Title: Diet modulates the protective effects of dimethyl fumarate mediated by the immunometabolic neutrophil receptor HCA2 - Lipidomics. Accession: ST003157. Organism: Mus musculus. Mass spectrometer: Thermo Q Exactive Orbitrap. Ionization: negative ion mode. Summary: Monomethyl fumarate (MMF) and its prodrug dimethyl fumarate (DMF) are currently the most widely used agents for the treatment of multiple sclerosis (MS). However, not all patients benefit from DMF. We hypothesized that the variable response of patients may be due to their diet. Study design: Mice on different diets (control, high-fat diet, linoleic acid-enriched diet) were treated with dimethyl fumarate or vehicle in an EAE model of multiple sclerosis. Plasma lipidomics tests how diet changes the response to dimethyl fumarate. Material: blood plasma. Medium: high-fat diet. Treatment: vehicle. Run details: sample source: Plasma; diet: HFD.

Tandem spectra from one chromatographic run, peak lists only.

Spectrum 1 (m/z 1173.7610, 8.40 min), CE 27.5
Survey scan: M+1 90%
major at m/z 1173.7631.
moderate at m/z 91.9726 91.9789 257.1550.
minor at m/z 118.8389 167.9621 387.2171 1144.7860.

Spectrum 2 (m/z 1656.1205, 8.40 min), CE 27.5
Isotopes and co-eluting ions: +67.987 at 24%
major at m/z 255.2334 327.2332 790.5400.
moderate at m/z 283.2438 480.3116.
minor at m/z 168.0437 224.0705 229.1963 789.5925 1454.4905.

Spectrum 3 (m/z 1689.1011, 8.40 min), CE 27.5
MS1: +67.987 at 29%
major at m/z 687.5472 701.0261 970.1205 1180.8893 1289.5555.
moderate at m/z 276.9008 339.3376 470.3776 473.7384 696.3298.

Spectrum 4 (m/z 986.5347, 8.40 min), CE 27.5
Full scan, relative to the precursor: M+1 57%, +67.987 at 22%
major at m/z 112.9872.
moderate at m/z 91.9725 91.9789.
minor at m/z 131.9460 264.2126 269.2600 484.6895 588.1270 610.0666 642.4190.

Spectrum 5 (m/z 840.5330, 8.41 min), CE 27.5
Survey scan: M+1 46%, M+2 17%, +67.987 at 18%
major at m/z 91.9729 255.2342 327.2341.
moderate at m/z 91.9791 228.7952 234.8427 283.2441 309.9221 342.9458 438.7436.

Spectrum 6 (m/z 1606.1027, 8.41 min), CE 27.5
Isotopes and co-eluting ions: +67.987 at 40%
major at m/z 255.2342 255.6064 277.2178 327.2321 820.7895 835.6370 859.6393 980.4694 1205.3027 1469.4934.

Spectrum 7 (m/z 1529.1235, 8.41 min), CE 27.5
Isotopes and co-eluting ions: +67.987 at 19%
major at m/z 687.5451.
moderate at m/z 116.7317 168.0444 347.5598 403.6378 596.8482 625.2955 833.3551 1484.6713.

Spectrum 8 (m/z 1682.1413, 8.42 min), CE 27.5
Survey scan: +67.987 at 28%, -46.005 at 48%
major at m/z 240.6936 370.9686 418.8988 929.7090 985.4460 1098.1256.
moderate at m/z 128.6422 150.5982 189.6662.

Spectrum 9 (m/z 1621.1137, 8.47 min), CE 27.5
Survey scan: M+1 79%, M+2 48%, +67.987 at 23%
major at m/z 112.9871 687.5464.
minor at m/z 125.5460 136.5027 141.8012 255.2328 267.2325 327.2325 541.7420.

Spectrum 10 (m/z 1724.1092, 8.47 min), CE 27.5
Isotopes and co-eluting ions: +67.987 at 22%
major at m/z 255.2347 291.5319 327.2335 488.7650 507.2984 616.9105 1393.2484 1552.8046.
moderate at m/z 154.0664 201.2317.

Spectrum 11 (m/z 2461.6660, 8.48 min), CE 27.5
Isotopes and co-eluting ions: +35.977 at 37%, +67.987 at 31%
major at m/z 255.2334 283.2438 327.2340 790.5411.
moderate at m/z 251.8200 253.4780 351.0867 405.9820 532.7528 1031.9951.

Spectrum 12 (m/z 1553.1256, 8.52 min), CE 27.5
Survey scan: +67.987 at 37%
major at m/z 687.5454.
minor at m/z 168.0444 255.2330 283.2437 327.2335 357.5495 480.3068 790.5396.

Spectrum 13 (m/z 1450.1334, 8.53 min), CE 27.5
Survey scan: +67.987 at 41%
major at m/z 687.5460 688.5486.
moderate at m/z 168.0438.
minor at m/z 113.9636 186.0748 190.8813 309.7449 624.9697 830.6342 870.8640.

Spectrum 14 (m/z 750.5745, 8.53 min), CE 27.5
major at m/z 227.2023 255.2334.
moderate at m/z 168.0443 690.5571.
minor at m/z 78.9593 169.0478 170.0489 452.2787 688.5472 689.5495.

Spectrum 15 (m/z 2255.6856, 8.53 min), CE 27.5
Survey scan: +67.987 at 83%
major at m/z 687.5460.
moderate at m/z 688.5471.
minor at m/z 168.0439 198.4851 208.3372 268.3217 275.6425 289.5377 395.7971 1820.0800.

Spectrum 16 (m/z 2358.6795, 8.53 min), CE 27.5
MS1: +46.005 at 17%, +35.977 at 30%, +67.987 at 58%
major at m/z 687.5460.
moderate at m/z 688.5482 790.5477 1973.0001.
minor at m/z 177.5423 255.2321 489.9291 564.5464 580.4244.

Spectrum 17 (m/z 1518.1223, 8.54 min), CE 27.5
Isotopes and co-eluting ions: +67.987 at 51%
major at m/z 112.9873.
moderate at m/z 183.2577 202.7179 205.8047 366.3014 513.2330 679.6608 687.5454 688.5484 762.9560.

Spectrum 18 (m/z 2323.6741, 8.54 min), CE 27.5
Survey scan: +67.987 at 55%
major at m/z 687.5483.
moderate at m/z 587.3173 639.3048 910.4372 1021.8556.

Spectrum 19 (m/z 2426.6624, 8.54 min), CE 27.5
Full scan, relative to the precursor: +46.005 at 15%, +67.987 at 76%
major at m/z 687.5453.
moderate at m/z 176.3614 196.0172 219.5669 454.1860 673.9467 1012.8396 1691.7850.

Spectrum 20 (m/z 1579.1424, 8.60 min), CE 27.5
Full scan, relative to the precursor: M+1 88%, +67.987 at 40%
major at m/z 687.5455.
moderate at m/z 168.0439.
minor at m/z 232.5610 327.2319 357.5389 373.1911 653.0128 721.7941 932.1840.

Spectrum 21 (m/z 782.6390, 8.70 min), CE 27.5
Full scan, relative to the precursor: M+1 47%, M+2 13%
major at m/z 722.6175.
moderate at m/z 78.9593 168.0441.
minor at m/z 91.9779 122.9874.

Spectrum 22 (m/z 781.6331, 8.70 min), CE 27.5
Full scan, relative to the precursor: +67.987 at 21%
major at m/z 168.0440 721.6121.
moderate at m/z 78.9594 91.9749.
minor at m/z 128.8308 257.2990 294.7215 692.4119.

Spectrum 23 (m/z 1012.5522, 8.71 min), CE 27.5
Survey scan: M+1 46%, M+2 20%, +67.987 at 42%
major at m/z 91.9734 112.9873.
moderate at m/z 87.9979 105.9358 768.7859.

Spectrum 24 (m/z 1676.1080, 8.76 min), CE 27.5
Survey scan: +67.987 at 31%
major at m/z 303.2332.
moderate at m/z 203.7225 255.2335 324.1173 331.5621 378.9243 458.9343 462.9289 561.1312 766.5348.

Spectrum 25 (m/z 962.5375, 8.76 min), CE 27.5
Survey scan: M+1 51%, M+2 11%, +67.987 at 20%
major at m/z 112.9872.
moderate at m/z 91.9762.
minor at m/z 161.9942 256.8091 266.9641 440.4983 727.5032.

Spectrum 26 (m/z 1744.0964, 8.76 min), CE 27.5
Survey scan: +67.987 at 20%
major at m/z 178.2655 194.3313 197.6891 208.8109 252.3074 290.2618 310.0538 531.9738 727.3586.

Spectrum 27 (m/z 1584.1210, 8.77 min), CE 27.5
major at m/z 255.2328 279.2336 281.2491 303.2334.
moderate at m/z 304.2386 871.9726 956.5994 1094.1038 1136.8711 1419.2023.

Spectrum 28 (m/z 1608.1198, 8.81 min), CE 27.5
major at m/z 303.2333.
moderate at m/z 255.2334 480.3100 766.5405.
minor at m/z 168.0441 205.1971 224.0697 259.2432 462.3003.

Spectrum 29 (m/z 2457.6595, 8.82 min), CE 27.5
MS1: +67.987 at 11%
major at m/z 255.2337 303.2343.
moderate at m/z 191.3682 204.3070 383.7401 504.7268 766.5361 881.8352 1582.0011.

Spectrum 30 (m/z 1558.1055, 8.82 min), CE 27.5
major at m/z 253.2178 255.2333 303.2329.
moderate at m/z 256.2368 299.8712 304.2362 340.6865 582.7512 716.5236 766.5535.

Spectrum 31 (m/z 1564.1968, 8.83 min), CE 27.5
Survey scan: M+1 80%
major at m/z 722.6170.
moderate at m/z 303.2351 621.1514 683.2397 966.2480.
minor at m/z 172.9069 215.4326 264.2345 372.3326 826.6559.

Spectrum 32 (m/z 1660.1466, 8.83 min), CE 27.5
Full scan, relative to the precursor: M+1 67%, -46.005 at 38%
major at m/z 303.2328 539.2125 710.3423 1656.1604.
moderate at m/z 144.2118 176.6018 193.8490 224.0072 303.3528 387.5793.

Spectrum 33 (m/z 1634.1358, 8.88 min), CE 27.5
major at m/z 303.2332.
moderate at m/z 255.2334 281.2488 304.2365 766.5381 792.5551.
minor at m/z 259.2430 282.2525 767.5422 793.5568.

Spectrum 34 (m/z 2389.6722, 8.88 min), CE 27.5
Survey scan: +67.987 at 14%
major at m/z 303.2333.
moderate at m/z 255.2334 480.3111 766.5399.
minor at m/z 168.0439 256.2372 259.2425 304.2360 766.3967 767.5428.

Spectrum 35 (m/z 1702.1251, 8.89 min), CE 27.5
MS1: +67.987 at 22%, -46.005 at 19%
major at m/z 303.2371 623.6217 824.1311 961.0695 1157.2959.
moderate at m/z 132.0358 150.0428.

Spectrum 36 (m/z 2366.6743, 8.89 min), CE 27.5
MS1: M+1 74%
major at m/z 303.2335.
moderate at m/z 199.4395 255.2339 281.2495 318.7508 328.5820 714.0302 766.5352.

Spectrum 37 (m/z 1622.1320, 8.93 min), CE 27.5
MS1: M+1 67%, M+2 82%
major at m/z 303.2340.
moderate at m/z 120.2779 120.4822 217.3484 232.5443 269.9211 1512.6337.

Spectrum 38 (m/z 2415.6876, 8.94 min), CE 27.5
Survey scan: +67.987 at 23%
major at m/z 303.2331.
moderate at m/z 255.2331 281.2487 480.3079 766.5404 792.5553.
minor at m/z 255.2085 259.2455 304.2367 506.3239.

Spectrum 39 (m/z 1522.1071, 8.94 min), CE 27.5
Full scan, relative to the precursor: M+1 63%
major at m/z 288.2929.
moderate at m/z 241.2178 740.5480.
minor at m/z 152.9968 268.9282 287.2869 451.2444 487.4318 871.1375 965.4167.

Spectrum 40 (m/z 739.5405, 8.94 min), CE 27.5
major at m/z 287.2864.
moderate at m/z 241.2178.
minor at m/z 91.9726 152.9969 287.2532 287.3198 377.2112 469.2544 613.2194 739.5431.

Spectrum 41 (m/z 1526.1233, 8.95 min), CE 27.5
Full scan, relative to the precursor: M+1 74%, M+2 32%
major at m/z 303.2331.
moderate at m/z 197.5081 255.2338 270.2718 520.4765 544.2137 608.3595 766.5387 1337.9709 1459.3291.

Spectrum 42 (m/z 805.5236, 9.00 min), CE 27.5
major at m/z 279.2329 280.2364 281.2392.
moderate at m/z 255.2331 256.2367 257.2395 282.2418 745.5477.
minor at m/z 168.0437 258.2415.

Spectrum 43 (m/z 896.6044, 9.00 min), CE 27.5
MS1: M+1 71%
major at m/z 89.0251.
moderate at m/z 91.9741 112.9874.
minor at m/z 82.8656 272.9636 327.6533 369.2195 443.8873 515.9280 647.3979.

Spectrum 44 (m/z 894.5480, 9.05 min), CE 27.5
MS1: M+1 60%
major at m/z 91.9724 91.9783 112.9871.
moderate at m/z 68.0181 94.9697 144.0693 151.0635 214.1721 371.2455.

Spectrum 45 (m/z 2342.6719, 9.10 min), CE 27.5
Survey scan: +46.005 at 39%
major at m/z 279.2331 742.5387.
moderate at m/z 255.2326 280.2367 303.2339 766.5331 767.5470 2081.4744.
minor at m/z 843.5555 1505.7961.

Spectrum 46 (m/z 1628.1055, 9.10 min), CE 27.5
major at m/z 112.9871.
moderate at m/z 255.2331 279.2334 983.9888.
minor at m/z 116.4712 128.6119 232.7292 292.4789 325.1358 325.9661.

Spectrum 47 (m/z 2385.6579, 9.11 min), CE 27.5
major at m/z 279.2336 742.5428.
moderate at m/z 178.5942 220.9823 229.5598 255.2336 280.0085 296.7440 662.5302.

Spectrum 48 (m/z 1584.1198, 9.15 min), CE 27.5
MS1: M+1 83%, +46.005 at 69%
major at m/z 255.2337 279.2331 303.2336.
moderate at m/z 480.3098 742.5419 766.5442.
minor at m/z 438.0728 538.1161 1360.5901 1384.2458.

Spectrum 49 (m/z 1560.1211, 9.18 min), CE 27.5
major at m/z 279.2332.
moderate at m/z 255.2333 742.5410.
minor at m/z 168.0435 224.0701 462.3004 480.3102.

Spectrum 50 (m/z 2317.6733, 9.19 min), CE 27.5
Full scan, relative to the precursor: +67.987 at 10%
major at m/z 279.2330.
moderate at m/z 255.2332 742.5403.
minor at m/z 168.0442 224.0704 256.2368 279.2056 280.2365 480.3081 743.5435.

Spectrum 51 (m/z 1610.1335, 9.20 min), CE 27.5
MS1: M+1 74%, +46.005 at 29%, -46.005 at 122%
major at m/z 279.2333 303.2335.
moderate at m/z 255.2344 281.2497 580.4363 669.3631 735.3161 742.5443 792.5609.
minor at m/z 195.0611.

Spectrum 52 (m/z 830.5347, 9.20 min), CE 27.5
major at m/z 279.2331 280.2364 281.2449.
moderate at m/z 282.2521 283.2553 770.5621.
minor at m/z 91.9785 168.0437 224.0701 508.3333.

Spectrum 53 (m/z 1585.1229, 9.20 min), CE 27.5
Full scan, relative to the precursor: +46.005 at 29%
major at m/z 255.2332 279.2333 303.2328.
moderate at m/z 304.2365 508.6691 742.5402 743.5439 766.5438 945.7859 1385.3741.

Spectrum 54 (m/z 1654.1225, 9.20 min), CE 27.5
major at m/z 279.2337.
moderate at m/z 138.9698 154.6138 163.7897 185.0005 223.5205 244.1327 503.1849 549.6760 578.0200.

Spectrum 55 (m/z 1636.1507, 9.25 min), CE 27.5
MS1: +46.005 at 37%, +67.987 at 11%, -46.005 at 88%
major at m/z 279.2334 303.2327.
moderate at m/z 281.2494 307.2646 522.8690 539.7230 567.9053 742.5427 818.5783 1218.4697.

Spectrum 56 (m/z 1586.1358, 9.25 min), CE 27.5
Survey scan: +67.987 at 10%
major at m/z 279.2331.
moderate at m/z 255.2333 281.2485 742.5402 768.5553.
minor at m/z 168.0443 224.0695 480.3087 506.3255.

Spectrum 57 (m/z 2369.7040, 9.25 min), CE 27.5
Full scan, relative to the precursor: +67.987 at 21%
major at m/z 279.2330.
moderate at m/z 281.2489 742.5414 768.5566.
minor at m/z 255.2328 280.2369 506.3242 743.5464 769.5610 1696.7014.

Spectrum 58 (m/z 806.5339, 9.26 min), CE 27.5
major at m/z 91.9744 255.2331 280.2363 303.2324 327.2336.
moderate at m/z 279.2327 281.2398 282.2434 283.2429 496.3042.

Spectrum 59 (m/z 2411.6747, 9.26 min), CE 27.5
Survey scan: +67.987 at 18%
major at m/z 279.2332.
moderate at m/z 255.2347 574.3871 810.1104 882.4178.

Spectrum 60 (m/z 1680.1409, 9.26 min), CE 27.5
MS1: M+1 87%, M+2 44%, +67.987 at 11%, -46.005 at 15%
major at m/z 209.6251 248.3063 279.2326 444.5020 572.8446 1302.7227 1396.7411 1416.8235 1417.5767 1584.9855.

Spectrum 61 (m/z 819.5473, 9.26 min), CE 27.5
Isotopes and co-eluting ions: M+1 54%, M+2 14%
major at m/z 61.9882 279.2324 280.2369.
moderate at m/z 57.0217 91.9740 156.1272 281.2458 282.2512 303.2332 304.2347.

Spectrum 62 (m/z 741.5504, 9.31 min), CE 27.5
major at m/z 91.9764 288.2938 289.2963.
moderate at m/z 52.9948 52.9973 241.2170.

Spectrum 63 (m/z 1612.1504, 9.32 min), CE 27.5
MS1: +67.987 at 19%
major at m/z 279.2331.
moderate at m/z 281.2488 768.5574.
minor at m/z 168.0437 224.0699 280.2369 281.2175 303.2328 506.3267 1132.7255.

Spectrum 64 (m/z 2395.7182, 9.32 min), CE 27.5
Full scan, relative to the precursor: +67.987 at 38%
major at m/z 279.2332.
moderate at m/z 280.2361 281.2491 768.5550.
minor at m/z 303.2321 342.7784 426.4679 506.3256 539.8908 769.5626.

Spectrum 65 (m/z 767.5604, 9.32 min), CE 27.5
major at m/z 288.2926.
moderate at m/z 91.9740 241.2180 304.2360.
minor at m/z 255.2325 256.2368 288.3250 303.2326 305.2386 541.1717.

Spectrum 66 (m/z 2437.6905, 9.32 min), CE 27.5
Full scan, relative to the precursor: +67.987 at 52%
major at m/z 279.2341.
moderate at m/z 200.1185 248.1615 249.3041 310.1920 469.9023 526.4419 650.2169 680.9614 1382.8105.

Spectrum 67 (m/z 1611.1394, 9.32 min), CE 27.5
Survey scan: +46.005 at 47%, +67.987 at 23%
major at m/z 279.2346 303.2327.
moderate at m/z 186.5896 255.2342 263.9971 266.1792 281.2492 322.1380 554.1840 1517.7854.

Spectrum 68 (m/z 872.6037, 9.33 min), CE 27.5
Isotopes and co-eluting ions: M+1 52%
major at m/z 89.0252.
moderate at m/z 91.9740 112.9873 279.2333 281.2480.
minor at m/z 92.9514 133.9819 171.1732 181.0504 726.8112.

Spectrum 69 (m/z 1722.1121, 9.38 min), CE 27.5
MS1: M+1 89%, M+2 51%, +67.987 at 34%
major at m/z 165.9891 205.0819 279.2327 292.9220 933.4269 1318.3245 1714.6486.
moderate at m/z 121.1775 135.8250 202.4910.

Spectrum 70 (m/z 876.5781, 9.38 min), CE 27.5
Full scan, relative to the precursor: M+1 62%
major at m/z 91.9731 91.9791 281.2246 283.2674 594.5999 795.0411.
moderate at m/z 68.9469 168.0443.

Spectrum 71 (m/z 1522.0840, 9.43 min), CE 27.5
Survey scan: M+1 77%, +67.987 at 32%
major at m/z 303.2330.
moderate at m/z 119.4770 120.9094 223.1332 263.7690 281.2496 396.5833 624.8229 692.2522 1053.3276.

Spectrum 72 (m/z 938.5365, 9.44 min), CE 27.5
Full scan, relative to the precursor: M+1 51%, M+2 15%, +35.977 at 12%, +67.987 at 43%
major at m/z 91.9768 112.9871.
minor at m/z 173.7933 354.3415.

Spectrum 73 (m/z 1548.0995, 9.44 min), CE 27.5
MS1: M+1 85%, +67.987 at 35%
major at m/z 281.2493 303.2340.
moderate at m/z 236.4709 278.7157 304.2353 873.1677 1040.7512 1465.0591.

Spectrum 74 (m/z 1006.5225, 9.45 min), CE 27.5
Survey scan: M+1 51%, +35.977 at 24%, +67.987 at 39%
major at m/z 91.9769 112.9872.
moderate at m/z 293.1373 426.2247 630.1948 785.5183 1004.0885.

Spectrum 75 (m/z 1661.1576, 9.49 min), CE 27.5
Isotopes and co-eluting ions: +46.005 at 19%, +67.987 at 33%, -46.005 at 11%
major at m/z 255.2335 329.2490.
moderate at m/z 285.2594 330.2520 480.3104 792.5529 793.5572.
minor at m/z 256.2367 337.8113 502.8844.

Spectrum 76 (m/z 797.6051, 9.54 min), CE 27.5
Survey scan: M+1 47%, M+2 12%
major at m/z 288.2928.
moderate at m/z 241.2178.
minor at m/z 91.9758 168.0444 224.0697 287.2858 466.2932 737.5833.

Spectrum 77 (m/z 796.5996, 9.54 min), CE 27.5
major at m/z 287.2864.
moderate at m/z 241.2178.
minor at m/z 91.9761 168.0445 224.0700 279.2320 448.2813 466.2974 736.5790.

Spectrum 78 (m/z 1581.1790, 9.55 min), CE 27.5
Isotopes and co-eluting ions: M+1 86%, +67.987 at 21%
major at m/z 288.2924 305.2489.
moderate at m/z 241.2170 255.2336 279.2336 281.2494 737.5864 768.5558 901.3919.
minor at m/z 172.5824.

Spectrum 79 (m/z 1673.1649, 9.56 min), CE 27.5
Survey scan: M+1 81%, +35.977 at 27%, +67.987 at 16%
major at m/z 127.0916 191.9648 216.0128 397.8121 469.8454.

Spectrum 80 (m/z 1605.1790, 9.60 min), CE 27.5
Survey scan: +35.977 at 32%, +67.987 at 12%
major at m/z 288.2927 329.2482.
moderate at m/z 241.2181 255.2338 285.2599 480.3073 737.5837 792.5585.
minor at m/z 287.2859 1460.7509.

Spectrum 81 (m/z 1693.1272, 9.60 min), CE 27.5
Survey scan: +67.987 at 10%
major at m/z 885.5512 886.5546.
moderate at m/z 241.0125 283.2646 284.2673 303.2330 419.2575 581.3104.
minor at m/z 152.9971 304.2359.

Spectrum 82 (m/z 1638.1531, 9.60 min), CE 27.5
major at m/z 885.5507.
moderate at m/z 241.0123 283.2644 303.2334 419.2571 581.3098.
minor at m/z 152.9971 223.0021 305.2491 886.5546.

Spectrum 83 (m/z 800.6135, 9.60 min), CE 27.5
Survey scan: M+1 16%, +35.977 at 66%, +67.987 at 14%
major at m/z 288.2930 289.2962 290.2993.
moderate at m/z 91.9775 241.2183 242.2211 243.2244 291.3017 740.5896.
minor at m/z 91.9712.

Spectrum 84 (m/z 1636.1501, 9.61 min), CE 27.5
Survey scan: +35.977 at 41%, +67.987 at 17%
major at m/z 255.2343 305.2492 329.2492.
moderate at m/z 279.2333 281.2489 285.2603 768.5571 792.5552 888.5671 1124.1650.

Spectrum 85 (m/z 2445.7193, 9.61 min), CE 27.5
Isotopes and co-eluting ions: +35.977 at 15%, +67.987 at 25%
major at m/z 885.5507.
moderate at m/z 241.0126 283.2644 303.2317 419.2577 581.3099 886.5592.
minor at m/z 599.3260 930.9935 1203.5134.

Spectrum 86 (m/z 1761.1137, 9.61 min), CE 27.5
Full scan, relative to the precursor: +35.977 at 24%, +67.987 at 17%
major at m/z 885.5522 886.5558.
moderate at m/z 241.0128 283.2645 303.2328 581.3126.
minor at m/z 419.2586 471.8701 1481.6316 1515.4635.

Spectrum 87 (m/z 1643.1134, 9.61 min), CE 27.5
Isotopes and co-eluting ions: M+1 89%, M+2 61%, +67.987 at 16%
major at m/z 885.5505.
moderate at m/z 241.0133 283.2643 303.2342.
minor at m/z 223.0017 419.2574 427.3455 476.7886 581.3118 1455.1028.

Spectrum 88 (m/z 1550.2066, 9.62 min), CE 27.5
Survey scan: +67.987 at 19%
major at m/z 288.2931.
moderate at m/z 241.2179 289.2961 335.2361 371.7943 737.5816 900.7296 1026.9010.
minor at m/z 111.9509 127.9258.

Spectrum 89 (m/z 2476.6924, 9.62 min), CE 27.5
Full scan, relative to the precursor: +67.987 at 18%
major at m/z 885.5477.
moderate at m/z 241.0126 283.2644 303.2327 419.2560 581.3106 886.5561 1243.2137 1829.6705 2147.9292.

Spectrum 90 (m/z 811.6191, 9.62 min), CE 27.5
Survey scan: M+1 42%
major at m/z 288.2926 303.2330 304.2364.
moderate at m/z 91.9733 241.2182 465.3187.
minor at m/z 259.2426 365.0773 464.3148 751.5468.

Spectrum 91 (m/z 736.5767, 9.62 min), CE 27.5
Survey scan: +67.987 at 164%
major at m/z 287.2864.
moderate at m/z 91.9777 241.2189.
minor at m/z 61.9618.

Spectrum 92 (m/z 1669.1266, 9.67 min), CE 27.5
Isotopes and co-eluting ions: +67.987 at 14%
major at m/z 885.5506.
moderate at m/z 241.0126 283.2647 303.2326 419.2593 581.3098.
minor at m/z 210.2210 223.0022 327.6696 599.3206.

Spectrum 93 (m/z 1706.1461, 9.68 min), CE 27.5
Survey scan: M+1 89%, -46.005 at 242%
major at m/z 885.5510.
moderate at m/z 241.0119 283.2626 303.2349 331.2113 371.5771 419.2546 769.6607 906.8583 1603.8722.

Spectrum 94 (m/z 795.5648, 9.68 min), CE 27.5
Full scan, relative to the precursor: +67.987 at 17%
major at m/z 91.9737 279.2350 286.2806 305.2494 306.2520.
moderate at m/z 281.2470 330.2510 373.7405 492.7329 494.9917.

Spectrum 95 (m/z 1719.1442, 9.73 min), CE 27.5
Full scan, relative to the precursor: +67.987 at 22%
major at m/z 885.5526 886.5582.
moderate at m/z 241.0123 283.2641 303.2326 419.2577 581.3086.
minor at m/z 152.9964 304.2352 1240.5524.

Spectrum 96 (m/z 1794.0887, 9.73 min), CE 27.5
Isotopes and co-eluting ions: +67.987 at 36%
major at m/z 885.5525 886.5610.
moderate at m/z 241.0125 283.2638 303.2336 419.2569 545.1713 581.3162 1107.7401 1209.4088.

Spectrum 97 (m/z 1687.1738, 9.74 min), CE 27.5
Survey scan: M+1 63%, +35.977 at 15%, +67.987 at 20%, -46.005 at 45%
major at m/z 329.2498.
moderate at m/z 116.4909 135.2202 139.0479 207.6376 255.2335 281.2484 330.2545 686.1967 1269.7736.

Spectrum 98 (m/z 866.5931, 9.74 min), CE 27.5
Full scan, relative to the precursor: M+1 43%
major at m/z 91.9752 112.9873 329.2476.
moderate at m/z 255.2330 285.2593 303.2332 411.8889 412.0152 497.4385 810.4266.

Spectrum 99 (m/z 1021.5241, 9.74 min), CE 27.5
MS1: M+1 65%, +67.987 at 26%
major at m/z 885.5527.
moderate at m/z 91.9771 241.0121 283.2630 303.2339 315.0508 419.2600 581.3169 698.9523 971.0768.

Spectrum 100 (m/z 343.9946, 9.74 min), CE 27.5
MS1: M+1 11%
major at m/z 91.9756 256.0172 300.0052 343.9958.
moderate at m/z 91.0392 95.1235 171.0083 252.2210.

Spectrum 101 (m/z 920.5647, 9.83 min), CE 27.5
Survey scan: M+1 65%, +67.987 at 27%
major at m/z 112.9872.
moderate at m/z 91.9734.
minor at m/z 91.9793 282.7641 360.1560 541.9190 682.6843 708.3315 735.2370 792.6174.

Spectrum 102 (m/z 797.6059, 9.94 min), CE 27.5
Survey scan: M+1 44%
major at m/z 288.2926.
moderate at m/z 241.2177.
minor at m/z 91.9736 168.0438 224.0695 241.2421 287.2863 466.2916 737.5814.

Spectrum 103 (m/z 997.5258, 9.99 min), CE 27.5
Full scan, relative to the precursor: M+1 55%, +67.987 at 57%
major at m/z 861.5499.
moderate at m/z 91.9727 91.9789 241.0135 279.2336 283.2638 419.2574 458.0122 555.5612 818.1505.

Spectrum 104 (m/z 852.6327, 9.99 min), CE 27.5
major at m/z 168.0442 255.2333 329.2486 792.6131.
moderate at m/z 78.9594 285.2588 303.2336 480.3101.
minor at m/z 91.9729 281.2484.

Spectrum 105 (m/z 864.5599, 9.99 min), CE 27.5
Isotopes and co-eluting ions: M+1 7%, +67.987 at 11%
major at m/z 331.2650.
moderate at m/z 91.9739 241.0123 279.2335 280.2385 283.2638 284.2686 555.2161 580.6263 864.5583.

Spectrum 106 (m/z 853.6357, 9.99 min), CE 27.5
major at m/z 255.2335 329.2484 330.2512 793.6199.
moderate at m/z 78.9597 91.9749 168.0443 256.2361 285.2593 286.2609.

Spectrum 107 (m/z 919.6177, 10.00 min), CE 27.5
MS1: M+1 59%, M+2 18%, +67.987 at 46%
major at m/z 112.9872.
moderate at m/z 77.8787 91.9718 91.9770 141.9344 209.8884 337.8188 791.6143.

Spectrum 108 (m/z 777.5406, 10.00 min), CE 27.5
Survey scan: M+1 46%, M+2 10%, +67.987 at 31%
major at m/z 288.2922.
moderate at m/z 91.9734 241.2181.
minor at m/z 68.8922 91.9786 318.9426 320.7815 375.0265 438.2618 709.5605.

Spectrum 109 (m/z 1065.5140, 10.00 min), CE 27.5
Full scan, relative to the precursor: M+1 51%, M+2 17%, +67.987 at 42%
major at m/z 861.5499.
moderate at m/z 73.9239 91.9724 91.9783 101.8918 207.9860 279.2331 316.1585 353.9821 400.6739.

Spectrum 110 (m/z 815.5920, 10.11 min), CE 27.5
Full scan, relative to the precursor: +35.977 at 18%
major at m/z 91.9739 303.2328 304.2362 305.2386.
moderate at m/z 86.1102 103.9097 376.7675.

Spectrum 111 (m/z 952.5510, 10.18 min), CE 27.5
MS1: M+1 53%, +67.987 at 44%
major at m/z 112.9872.
moderate at m/z 91.9743 679.0900.
minor at m/z 99.0879 187.9805 232.7594 306.8304 728.3682.

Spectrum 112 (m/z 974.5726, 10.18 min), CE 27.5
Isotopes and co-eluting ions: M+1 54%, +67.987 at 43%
major at m/z 112.9871.
moderate at m/z 91.9730 91.9791 106.1434 507.7551.
minor at m/z 141.9892 209.0884 313.9359 650.0221 700.0105.

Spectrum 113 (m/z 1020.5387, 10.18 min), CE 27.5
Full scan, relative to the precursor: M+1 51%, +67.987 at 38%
major at m/z 112.9873.
moderate at m/z 78.0545 91.9760 542.2885.

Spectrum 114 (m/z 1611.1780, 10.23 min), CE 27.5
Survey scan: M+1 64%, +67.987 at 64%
major at m/z 279.2328 303.2334 503.3438 522.2089 645.4064 1411.4935.
moderate at m/z 240.5658 243.2319 411.5479 421.7338.

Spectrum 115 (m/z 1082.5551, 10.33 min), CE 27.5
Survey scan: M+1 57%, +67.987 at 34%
major at m/z 112.9872.
moderate at m/z 91.9763.
minor at m/z 83.9021 180.9738 227.7815 336.2174 402.7193 597.1034 671.4681 951.8212.

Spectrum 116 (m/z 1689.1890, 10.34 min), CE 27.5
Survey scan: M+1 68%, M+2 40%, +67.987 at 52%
major at m/z 327.2330 331.2648 442.4189 731.0999 781.3036 794.5761 1259.6964.
moderate at m/z 195.1664 204.1068 306.0726.

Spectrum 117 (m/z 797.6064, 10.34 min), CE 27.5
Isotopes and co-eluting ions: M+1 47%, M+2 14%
major at m/z 91.9752 288.2924.
moderate at m/z 241.2175 737.5773.
minor at m/z 653.6510.

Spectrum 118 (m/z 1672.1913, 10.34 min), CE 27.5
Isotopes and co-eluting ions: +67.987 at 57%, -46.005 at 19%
major at m/z 303.2326 342.4861 380.3792 704.6766 770.5275 853.1063.
